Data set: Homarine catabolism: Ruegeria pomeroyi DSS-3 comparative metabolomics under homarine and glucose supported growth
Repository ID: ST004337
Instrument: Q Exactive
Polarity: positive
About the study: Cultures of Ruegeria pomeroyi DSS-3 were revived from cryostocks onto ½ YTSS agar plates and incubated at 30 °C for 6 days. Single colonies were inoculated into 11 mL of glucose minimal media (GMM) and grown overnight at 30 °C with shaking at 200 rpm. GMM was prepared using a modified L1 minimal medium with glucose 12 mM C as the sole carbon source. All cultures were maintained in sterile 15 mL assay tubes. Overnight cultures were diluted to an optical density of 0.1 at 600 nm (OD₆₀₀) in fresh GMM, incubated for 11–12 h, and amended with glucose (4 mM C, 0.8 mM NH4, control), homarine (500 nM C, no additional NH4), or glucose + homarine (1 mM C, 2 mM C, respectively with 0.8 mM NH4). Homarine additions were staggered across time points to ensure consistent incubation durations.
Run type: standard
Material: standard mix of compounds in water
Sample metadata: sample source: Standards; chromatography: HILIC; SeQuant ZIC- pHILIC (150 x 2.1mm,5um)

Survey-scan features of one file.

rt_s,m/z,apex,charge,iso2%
1450,259.963,2.6e4,-,-
1450,193.133,1.8e4,-,-
1450,103.551,1.7e4,-,-
1451,331.011,3.4e4,-,-
1451,165.064,2.7e4,-,-
1451,188.128,2.1e4,-,-
1451,136.971,1.9e4,-,-
1451,145.934,1.7e4,-,-
1452,127.050,3.7e4,-,-
1452,165.077,2.8e4,-,-
1452,155.107,2.7e4,-,-
1452,283.954,2.2e4,-,-
1452,105.045,1.8e4,-,-
1453,61.051,2.6e4,-,-
1453,171.088,2.1e4,-,-
1453,159.076,1.8e4,-,-
1453,82.014,2.1e5,-,-
1453,94.546,4.0e4,-,-
1453,120.045,2.3e4,-,-
1453,190.957,2.2e4,-,-
1454,101.026,6.6e4,-,-
1454,157.980,4.1e4,-,-
1454,201.030,2.3e4,-,-
1454,146.081,2.3e4,-,-
1454,144.043,2.2e4,-,-
1454,166.050,2.0e4,-,-
1455,120.024,1.3e5,-,-
1455,158.015,7.4e4,-,-
1455,77.039,4.2e4,-,-
1455,120.033,3.6e4,-,-
1455,232.984,2.4e4,-,-
1455,102.013,2.3e4,-,-
1455,240.142,2.3e4,-,-
1455,122.060,2.0e4,-,-
1455,123.887,1.7e4,-,-
1456,247.983,4.0e4,-,-
1456,87.045,2.6e4,-,-
1456,136.046,2.4e4,-,-
1456,186.149,2.0e4,-,-
1456,198.149,1.8e4,-,-
